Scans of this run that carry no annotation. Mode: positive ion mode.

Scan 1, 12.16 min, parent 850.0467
Peak m/z     height
850.046      285
848.536      92
847.697      107
847.550      165
846.087      133
845.592      116
834.597      83
808.998      169
808.001      999
195.002      80

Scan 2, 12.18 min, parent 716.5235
Peak m/z     height
714.498      61
313.271      54
307.280      181
306.279      999
283.280      70
282.278      246
184.074      53

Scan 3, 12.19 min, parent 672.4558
Peak m/z     height
672.461      999
669.923      203
669.520      171
669.432      413
630.417      144
531.438      333
509.461      154
357.274      130
164.007      357
120.966      180

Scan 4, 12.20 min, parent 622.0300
Peak m/z     height
622.025      999
620.493      81
620.367      168
619.503      150
619.370      195
524.500      88
245.940      97
210.922      68
161.131      60
81.067       63

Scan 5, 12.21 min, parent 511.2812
Peak m/z     height
511.285      271
509.450      235
282.278      41
213.124      59
204.132      52
163.179      50
160.947      114
142.938      999

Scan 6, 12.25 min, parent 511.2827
Peak m/z     height
511.286      264
509.459      92
339.153      41
167.074      42
142.937      999
108.085      48
107.086      46

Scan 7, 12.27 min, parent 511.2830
Peak m/z     height
511.285      185
509.478      68
432.432      62
432.178      45
330.272      66
309.201      50
203.035      60
160.946      92
142.939      999
142.915      57

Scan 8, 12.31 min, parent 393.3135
Peak m/z     height
393.318      999
391.290      55
390.220      44
269.188      102
268.180      261
253.162      90
240.150      34
215.178      54
121.100      49
109.102      37

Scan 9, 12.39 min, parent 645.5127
Peak m/z     height
643.490      996
643.443      392
628.469      352
627.493      246
509.458      999
364.193      249
349.165      432
254.956      441
231.942      283
95.085       246

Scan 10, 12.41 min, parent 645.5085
Peak m/z     height
645.508      999
643.487      467
629.476      206
628.473      404
613.446      204
509.458      592
349.164      171
254.957      307
236.949      160
231.942      174

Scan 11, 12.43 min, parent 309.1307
Peak m/z     height
309.131      999
287.254      154
249.094      164
228.996      150
220.953      227
207.055      116
172.167      130
143.975      92
132.995      154
85.101       140

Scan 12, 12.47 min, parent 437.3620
Peak m/z     height
437.362      999
391.325      380
373.314      355
321.246      456
205.126      380
181.088      360
177.089      631
173.020      514
165.091      757
151.076      602

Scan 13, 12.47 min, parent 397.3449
Peak m/z     height
397.351      999
395.358      429
379.321      150
262.045      133
177.162      166
165.172      146
147.115      266
123.079      137
109.064      133
97.063       179

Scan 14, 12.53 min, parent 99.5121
Peak m/z     height
99.513       999
97.009       809
90.510       204
88.007       474

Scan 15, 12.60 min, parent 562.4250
Peak m/z     height
562.427      999
559.384      76
546.393      71
406.235      71
392.226      64
378.205      74
309.130      62
308.126      238
295.114      75
294.111      147

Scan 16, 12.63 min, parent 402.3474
Peak m/z     height
402.349      999
400.316      54
178.094      41
177.088      198
150.067      39
138.069      61
137.059      301
137.043      55
136.053      87
124.060      44

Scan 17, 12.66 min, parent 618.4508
Peak m/z     height
618.452      663
616.584      134
615.579      209
615.462      91
601.445      444
600.440      999
585.420      250
334.143      155
321.131      159
320.128      126

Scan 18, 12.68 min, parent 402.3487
Peak m/z     height
402.348      999
400.311      72
317.809      46
255.127      39
183.882      40
177.085      110
137.060      267
136.990      44
135.082      55
83.085       66

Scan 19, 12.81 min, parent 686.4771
Peak m/z     height
686.479      999
684.539      150
683.522      197
643.427      117
546.451      88
545.451      212
523.469      307
282.284      99
164.007      382
120.966      155

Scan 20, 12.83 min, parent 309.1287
Peak m/z     height
309.129      999
307.192      107
307.150      93
298.720      180
292.023      132
268.125      83
263.125      175
249.111      97
139.114      102
126.136      127

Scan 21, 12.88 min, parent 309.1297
Peak m/z     height
307.186      536
303.101      585
270.241      585
269.296      487
261.936      463
246.037      536
193.191      487
137.130      999
123.112      512
118.969      512

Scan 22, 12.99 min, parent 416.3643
Peak m/z     height
416.364      999
205.123      33
191.106      147
177.086      63
176.081      34
152.079      95
151.075      747
150.067      193
135.079      37
122.072      40

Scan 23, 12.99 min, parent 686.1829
Peak m/z     height
686.178      325
683.518      352
372.098      265
371.101      823
355.069      816
299.061      999
297.082      387
285.008      336
225.042      823
223.063      661

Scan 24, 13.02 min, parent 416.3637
Peak m/z     height
416.364      999
191.107      112
177.093      30
152.081      60
151.075      598
150.065      103
138.069      26
137.058      29

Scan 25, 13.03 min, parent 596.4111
Peak m/z     height
596.412      999
594.612      103
593.597      216
512.314      298
348.157      182
334.145      145
327.330      101
323.148      176
310.307      299
204.102      849

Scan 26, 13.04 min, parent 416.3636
Peak m/z     height
416.363      999
205.120      28
192.110      40
191.107      154
177.090      62
164.085      33
163.076      61
152.083      72
151.075      566
150.067      137

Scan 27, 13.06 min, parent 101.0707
Peak m/z     height
101.069      999
98.006       179

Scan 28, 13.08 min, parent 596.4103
Peak m/z     height
596.410      999
593.597      90
513.315      96
512.316      172
348.157      157
323.152      129
310.310      253
204.102      543
189.078      73
173.084      73

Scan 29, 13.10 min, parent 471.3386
Peak m/z     height
471.340      999
469.306      47
461.780      37
454.361      45
411.320      71
333.073      52
301.675      39
246.059      37
104.992      175
83.088       48

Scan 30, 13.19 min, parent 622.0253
Peak m/z     height
622.029      999
620.492      117
620.371      165
619.484      97
619.369      505
619.314      104
598.427      132
574.369      99
540.016      101
389.251      91

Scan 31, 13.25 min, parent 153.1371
Peak m/z     height
153.137      999
136.072      78
135.927      78
110.073      93

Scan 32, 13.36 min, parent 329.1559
Peak m/z     height
329.157      999
327.249      230
311.257      212
304.917      212
286.909      194
263.891      339
245.877      145
235.894      149
232.860      136
91.056       145

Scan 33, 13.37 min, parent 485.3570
Peak m/z     height
485.358      999
411.337      37
314.279      55
313.273      53
283.178      42
244.270      85
229.042      42
119.008      300
104.992      69
79.055       42

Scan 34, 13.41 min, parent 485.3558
Peak m/z     height
485.359      999
483.339      59
441.998      39
411.326      105
378.286      55
339.356      37
209.174      54
130.054      40
119.008      199
104.992      77

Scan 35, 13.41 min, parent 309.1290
Peak m/z     height
309.128      999
307.154      121
291.279      89
287.097      96
237.892      70
173.016      96
139.019      112
125.096      96
90.976       80
80.948       77

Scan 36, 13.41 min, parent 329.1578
Peak m/z     height
329.158      999
327.181      120
281.900      146
263.893      152
256.894      109
255.920      103
244.885      143
203.010      100
123.117      109
120.156      106

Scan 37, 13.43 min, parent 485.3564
Peak m/z     height
485.357      999
482.324      38
425.334      43
371.251      40
329.206      38
243.048      44
231.201      41
125.092      38
119.007      68
104.989      69

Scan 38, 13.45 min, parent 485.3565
Peak m/z     height
485.358      999
482.393      62
318.301      40
282.306      40
230.125      44
218.154      90
131.080      38
120.012      43
119.007      193
81.071       40

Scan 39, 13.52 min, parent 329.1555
Peak m/z     height
329.160      999
327.369      108
305.967      100
283.155      104
262.896      112
232.867      96
221.880      129
163.965      112
136.981      117
136.120      96

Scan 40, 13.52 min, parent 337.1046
Peak m/z     height
337.106      999
335.302      100
335.219      436
335.143      72
319.232      72
291.190      100
214.100      64
171.031      96
154.100      100
121.057      108

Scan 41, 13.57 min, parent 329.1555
Peak m/z     height
329.156      999
327.381      109
327.211      106
327.118      84
257.065      103
166.958      96
136.122      106
121.099      93
109.103      84
90.979       80

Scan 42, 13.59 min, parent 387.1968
Peak m/z     height
387.199      999
385.256      316
385.103      54
385.009      102
355.137      73
341.188      166
283.153      80
249.887      54
243.207      73
115.073      83

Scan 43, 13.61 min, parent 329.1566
Peak m/z     height
329.159      999
284.912      66
281.896      110
230.876      63
229.898      52
185.104      56
183.099      63
171.014      66
95.084       73
90.977       223

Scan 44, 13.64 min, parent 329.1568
Peak m/z     height
329.156      999
311.112      63
287.321      68
283.910      68
283.150      113
262.893      83
219.213      63
207.134      111
190.890      81
137.074      108

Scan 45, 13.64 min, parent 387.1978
Peak m/z     height
387.198      999
385.346      64
385.255      490
341.202      75
341.163      57
317.234      71
269.106      68
219.200      68
213.011      84
97.100       55

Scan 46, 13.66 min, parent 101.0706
Peak m/z     height
101.071      999

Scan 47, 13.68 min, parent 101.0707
Peak m/z     height
101.070      999
98.008       68

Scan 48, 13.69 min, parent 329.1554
Peak m/z     height
329.160      999
327.177      90
327.116      149
299.318      90
287.901      81
263.888      152
252.914      92
230.867      79
184.132      79
149.067      92

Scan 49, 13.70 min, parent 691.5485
Peak m/z     height
691.549      999
689.564      14
689.519      10
689.441      25
689.398      10
688.558      19
549.483      16
415.275      9
353.255      8
157.127      8

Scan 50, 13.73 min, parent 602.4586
Peak m/z     height
602.456      999
600.549      51
600.503      49
600.448      49
446.267      49
348.159      59
323.144      44
322.139      63
321.143      72
309.134      55

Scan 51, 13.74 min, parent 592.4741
Peak m/z     height
592.472      999
590.475      899
589.374      57
577.444      321
576.441      821
548.414      105
217.142      74
216.139      97
202.125      143
188.106      54

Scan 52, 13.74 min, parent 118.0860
Peak m/z     height
118.087      999
112.943      72

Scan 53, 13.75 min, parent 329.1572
Peak m/z     height
329.158      999
327.220      164
286.910      144
283.151      364
281.905      180
264.889      116
263.891      252
261.888      128
259.723      144
245.877      120

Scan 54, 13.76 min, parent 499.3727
Peak m/z     height
499.373      999
497.364      42
496.333      43
434.218      36
274.299      27
205.024      40
160.075      39
133.025      88
119.007      49
104.991      52

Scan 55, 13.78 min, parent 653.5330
Peak m/z     height
653.529      999
651.574      71
651.504      42
651.445      57
650.460      44
650.421      34
632.505      39
239.236      30
175.130      29
87.045       30

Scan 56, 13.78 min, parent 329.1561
Peak m/z     height
329.157      999
327.249      145
320.054      142
302.013      138
285.307      122
283.143      185
282.855      106
281.910      185
245.878      126
222.854      106

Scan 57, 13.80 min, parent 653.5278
Peak m/z     height
653.530      999
651.578      33
651.518      41
651.443      38
615.531      28
500.381      26
346.247      26
271.155      26
210.072      29
108.086      25

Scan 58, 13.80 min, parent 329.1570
Peak m/z     height
329.154      999
327.213      80
327.179      102
286.974      85
286.313      85
283.903      133
265.888      83
263.889      196
109.105      83
80.945       90

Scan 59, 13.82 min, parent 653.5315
Peak m/z     height
653.527      999
651.946      49
651.492      47
616.517      43
402.800      42
210.076      41
151.144      44
139.110      44
99.077       58
87.044       69

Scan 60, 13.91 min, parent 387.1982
Peak m/z     height
387.201      999
385.254      382
341.199      103
332.736      64
319.014      41
283.151      47
275.276      39
237.143      52
225.002      41
151.038      43

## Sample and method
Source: Mus musculus
Instrument: maXis
Material: feces
Dataset: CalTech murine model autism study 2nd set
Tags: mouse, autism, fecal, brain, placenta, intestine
